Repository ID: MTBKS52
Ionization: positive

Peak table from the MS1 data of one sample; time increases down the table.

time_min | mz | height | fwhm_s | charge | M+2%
10.92 | 115.966 | 1.5e1 | 3 | - | -
10.93 | 145.959 | 1.1e1 | 6 | - | -
10.95 | 158.966 | 6.0e1 | 3 | - | -
10.95 | 578.231 | 2.5e1 | 4 | - | -
10.95 | 330.120 | 1.4e1 | 4 | - | -
10.96 | 351.132 | 2.2e1 | 8 | - | -
10.96 | 335.252 | 1.7e1 | 7 | - | -
10.97 | 559.244 | 1.4e1 | 5 | - | -
10.98 | 112.523 | 1.0e1 | 5 | - | -
10.98 | 839.445 | 1.1e1 | 3 | - | -
10.99 | 596.242 | 1.0e1 | 4 | - | -
11.00 | 110.022 | 3.2e1 | 22 | - | -
11.00 | 113.020 | 1.4e1 | 8 | - | -
11.01 | 140.999 | 1.8e1 | 13 | - | -
11.02 | 141.965 | 4.2e1 | 6 | - | -
11.03 | 430.874 | 1.9e1 | 4 | - | -
11.03 | 158.964 | 6.4e1 | 6 | - | -
11.03 | 130.969 | 2.3e1 | 10 | - | -
11.03 | 432.864 | 1.4e1 | 3 | - | -
11.03 | 138.984 | 1.1e1 | 3 | - | -
11.05 | 115.970 | 2.1e1 | 4 | - | -
11.06 | 158.004 | 2.8e1 | 13 | - | -
11.08 | 139.992 | 3.5e1 | 28 | - | -
11.08 | 130.973 | 2.4e1 | 5 | - | -
11.08 | 100.014 | 1.0e1 | 2 | - | -
11.10 | 527.205 | 6.5e1 | 3 | - | -
11.10 | 505.225 | 6.2e1 | 7 | - | -
11.10 | 130.009 | 1.6e1 | 5 | - | -
11.10 | 488.225 | 1.3e1 | 3 | - | -
11.11 | 334.228 | 5.4e1 | 8 | - | -
11.11 | 469.208 | 3.0e1 | 4 | - | -
11.12 | 111.985 | 1.1e1 | 5 | - | -
11.12 | 102.016 | 1.0e1 | 5 | - | -
11.15 | 141.963 | 4.2e1 | 6 | - | -
11.16 | 130.974 | 2.8e1 | 4 | - | -
11.16 | 112.520 | 1.8e1 | 8 | - | -
11.16 | 839.427 | 1.6e1 | 5 | - | -
11.17 | 158.963 | 6.7e1 | 5 | - | -
11.17 | 100.514 | 3.1e1 | 18 | - | -
11.17 | 158.001 | 2.7e1 | 7 | - | -
11.19 | 113.021 | 1.4e1 | 7 | - | -
11.20 | 139.990 | 3.3e1 | 5 | - | -
11.20 | 291.185 | 5.5e1 | 6 | - | -
11.20 | 113.017 | 1.3e1 | 4 | - | -
11.21 | 186.961 | 3.7e1 | 5 | - | -
11.21 | 241.877 | 1.8e1 | 6 | - | -
11.22 | 337.261 | 4.6e1 | 4 | - | -
11.22 | 182.982 | 1.8e1 | 3 | - | -
11.23 | 143.965 | 2.4e1 | 11 | - | -
11.25 | 141.964 | 4.6e1 | 14 | - | -
11.25 | 101.075 | 1.1e1 | 8 | - | -
11.25 | 542.284 | 4.1e1 | 5 | - | -
11.25 | 602.231 | 1.9e1 | 6 | - | -
11.25 | 117.966 | 1.7e1 | 4 | - | -
11.26 | 542.296 | 3.3e1 | 6 | - | -
11.27 | 635.163 | 5.1e1 | 7 | - | -
11.27 | 452.219 | 4.1e1 | 7 | - | -
11.27 | 412.187 | 1.8e1 | 5 | - | -
11.28 | 561.234 | 3.9e1 | 6 | - | -
11.28 | 601.226 | 3.2e1 | 6 | - | -
11.28 | 139.993 | 3.2e1 | 16 | - | -
11.29 | 632.150 | 2.8e1 | 5 | - | -
11.30 | 143.961 | 2.4e1 | 8 | - | -
11.31 | 117.959 | 9.1e0 | 6 | - | -
11.32 | 115.972 | 2.6e1 | 7 | - | -
11.32 | 158.005 | 2.1e1 | 3 | - | -
11.32 | 111.991 | 1.0e1 | 6 | - | -
11.33 | 532.309 | 2.2e1 | 5 | - | -
11.34 | 497.283 | 4.6e1 | 6 | - | -
11.35 | 354.264 | 3.8e1 | 6 | - | -
11.35 | 596.286 | 1.7e1 | 2 | - | -
11.36 | 128.952 | 2.3e1 | 4 | - | -
11.36 | 355.266 | 2.2e1 | 6 | - | -
11.36 | 100.021 | 1.0e1 | 5 | - | -
11.38 | 732.248 | 1.3e1 | 5 | - | -
11.39 | 142.992 | 1.1e1 | 5 | - | -
11.40 | 263.233 | 2.1e1 | 4 | - | -
11.41 | 130.013 | 1.4e1 | 4 | - | -
11.42 | 140.999 | 1.8e1 | 6 | - | -
11.42 | 111.524 | 2.5e1 | 21 | - | -
11.42 | 158.003 | 2.4e1 | 7 | - | -
11.42 | 562.157 | 1.3e1 | 3 | - | -
11.43 | 467.093 | 2.3e1 | 4 | - | -
11.45 | 840.426 | 1.0e1 | 5 | 1 | -
11.46 | 983.455 | 3.6e1 | 5 | - | -
11.46 | 561.149 | 3.6e1 | 4 | - | -
11.46 | 560.144 | 2.3e1 | 5 | - | -
11.46 | 182.979 | 2.2e1 | 6 | - | -
11.47 | 507.243 | 5.8e1 | 6 | - | -
11.47 | 560.156 | 1.8e1 | 8 | - | -
11.47 | 336.244 | 5.1e1 | 3 | - | -
11.48 | 460.260 | 5.0e1 | 7 | - | -
11.48 | 184.985 | 2.1e1 | 6 | - | -
11.48 | 467.103 | 1.6e1 | 4 | - | -
11.50 | 336.253 | 4.9e1 | 8 | - | -
11.50 | 500.247 | 3.8e1 | 5 | - | -
11.50 | 997.547 | 3.2e1 | 4 | - | -
11.50 | 563.147 | 2.3e1 | 8 | - | -
11.50 | 154.969 | 1.1e1 | 5 | - | -
11.51 | 619.217 | 2.5e1 | 3 | - | -
11.52 | 577.206 | 1.8e1 | 5 | - | -
11.52 | 839.435 | 1.7e1 | 5 | - | -
11.53 | 523.303 | 6.1e1 | 5 | - | -
11.53 | 412.195 | 5.2e1 | 6 | - | -
11.53 | 287.623 | 3.2e1 | 7 | - | -
11.53 | 548.260 | 2.9e1 | 5 | - | -
11.53 | 158.006 | 2.0e1 | 8 | - | -
11.53 | 576.218 | 1.8e1 | 6 | - | -
11.53 | 575.223 | 1.4e1 | 7 | - | -
11.53 | 1078.426 | 1.3e1 | 3 | - | -
11.53 | 101.073 | 1.1e1 | 4 | - | -
11.53 | 527.744 | 1.0e1 | 4 | - | -
11.53 | 619.210 | 2.5e1 | 9 | - | -
11.53 | 1039.573 | 2.1e1 | 4 | - | -
11.53 | 603.201 | 1.9e1 | 6 | - | -
11.53 | 574.205 | 1.3e1 | 4 | - | -
11.53 | 111.987 | 1.2e1 | 6 | - | -
11.54 | 635.165 | 4.3e1 | 7 | - | -
11.54 | 287.117 | 2.0e1 | 5 | - | -
11.54 | 115.968 | 1.8e1 | 7 | - | -
11.54 | 546.743 | 1.6e1 | 5 | - | -
11.54 | 145.953 | 1.2e1 | 5 | - | -
11.56 | 139.990 | 3.0e1 | 2 | - | -
11.57 | 601.225 | 3.6e1 | 7 | - | -
11.57 | 633.163 | 3.2e1 | 5 | - | -
11.58 | 286.112 | 2.0e1 | 4 | - | -
11.58 | 546.323 | 5.6e1 | 3 | - | -
11.58 | 1051.526 | 5.4e1 | 4 | - | -
11.58 | 1052.547 | 2.9e1 | 4 | - | -
11.58 | 243.204 | 2.6e1 | 4 | - | -
11.58 | 617.204 | 1.3e1 | 4 | - | -
11.58 | 575.211 | 1.0e1 | 5 | - | -
11.59 | 569.210 | 3.7e1 | 6 | - | -
11.59 | 511.215 | 3.2e1 | 6 | - | -
11.59 | 553.244 | 2.0e1 | 5 | - | -
11.59 | 406.158 | 1.7e1 | 4 | - | -
11.59 | 165.994 | 1.0e1 | 6 | - | -
11.60 | 497.280 | 5.8e1 | 4 | - | -
11.60 | 543.741 | 2.9e1 | 3 | 2 | -
11.60 | 511.227 | 2.2e1 | 6 | - | -
11.60 | 573.200 | 1.6e1 | 4 | - | -
11.61 | 571.198 | 3.2e1 | 4 | - | -
11.61 | 286.108 | 2.0e1 | 4 | - | -
11.61 | 570.201 | 1.7e1 | 6 | - | -
11.62 | 542.743 | 1.5e1 | 5 | - | -
11.63 | 580.252 | 3.7e1 | 3 | - | -
11.63 | 407.167 | 2.0e1 | 3 | - | -
11.63 | 286.115 | 1.7e1 | 3 | - | -
11.63 | 498.285 | 1.7e1 | 5 | - | -
11.64 | 141.001 | 1.9e1 | 10 | - | -
11.64 | 636.154 | 1.4e1 | 2 | - | -
11.65 | 839.427 | 2.2e1 | 8 | - | -
11.66 | 619.241 | 3.0e1 | 6 | - | -
11.67 | 100.016 | 9.3e0 | 13 | - | -
11.68 | 158.964 | 4.2e1 | 4 | - | -
11.68 | 338.272 | 2.5e1 | 3 | - | -
11.68 | 653.204 | 1.1e1 | 3 | - | -
11.69 | 156.993 | 1.2e1 | 5 | - | -
11.70 | 158.004 | 2.9e1 | 18 | - | -
11.71 | 111.523 | 2.4e1 | 8 | - | -
11.71 | 113.020 | 1.9e1 | 11 | - | -
11.72 | 145.951 | 1.0e1 | 7 | - | -
11.73 | 504.255 | 9.1e0 | 4 | - | -
11.74 | 139.991 | 4.7e1 | 10 | - | -
11.75 | 112.522 | 1.9e1 | 21 | - | -
11.76 | 158.964 | 5.8e1 | 7 | - | -
11.76 | 154.993 | 1.9e1 | 4 | - | -
11.76 | 141.003 | 1.7e1 | 4 | - | -
11.78 | 130.013 | 1.7e1 | 6 | - | -
11.78 | 478.270 | 1.5e1 | 4 | - | -
11.79 | 100.016 | 9.6e0 | 5 | - | -
11.80 | 454.265 | 4.2e1 | 3 | - | -
11.80 | 113.969 | 4.1e1 | 21 | - | -
11.80 | 130.972 | 1.6e1 | 6 | - | -
11.81 | 113.972 | 3.5e1 | 4 | - | -
11.82 | 454.271 | 4.3e1 | 3 | - | -
11.82 | 182.966 | 2.3e1 | 10 | - | -
11.83 | 184.987 | 3.1e1 | 9 | - | -
11.84 | 241.882 | 1.6e1 | 4 | - | -
11.85 | 680.358 | 1.3e1 | 4 | - | -
11.86 | 110.022 | 2.7e1 | 6 | - | -
11.86 | 112.518 | 1.8e1 | 4 | - | -
11.87 | 140.999 | 2.0e1 | 6 | - | -
11.87 | 117.965 | 1.0e1 | 7 | - | -
11.87 | 154.962 | 9.3e0 | 5 | - | -
11.88 | 184.985 | 2.6e1 | 5 | - | -
11.89 | 471.227 | 5.5e1 | 4 | - | -
11.89 | 111.524 | 3.4e1 | 16 | - | -
11.89 | 165.988 | 1.2e1 | 4 | - | -
11.89 | 100.014 | 9.1e0 | 6 | - | -
11.90 | 507.241 | 5.1e1 | 7 | - | -
11.91 | 679.378 | 2.9e1 | 12 | - | -
11.91 | 110.024 | 3.0e1 | 61 | - | -
11.92 | 241.882 | 1.6e1 | 9 | - | -
11.92 | 130.013 | 1.3e1 | 4 | - | -
11.93 | 433.219 | 2.6e1 | 6 | - | -
11.94 | 143.962 | 3.0e1 | 8 | - | -
11.94 | 455.179 | 1.4e1 | 3 | - | -
11.95 | 141.963 | 3.3e1 | 5 | - | -
11.96 | 130.971 | 2.3e1 | 7 | - | -
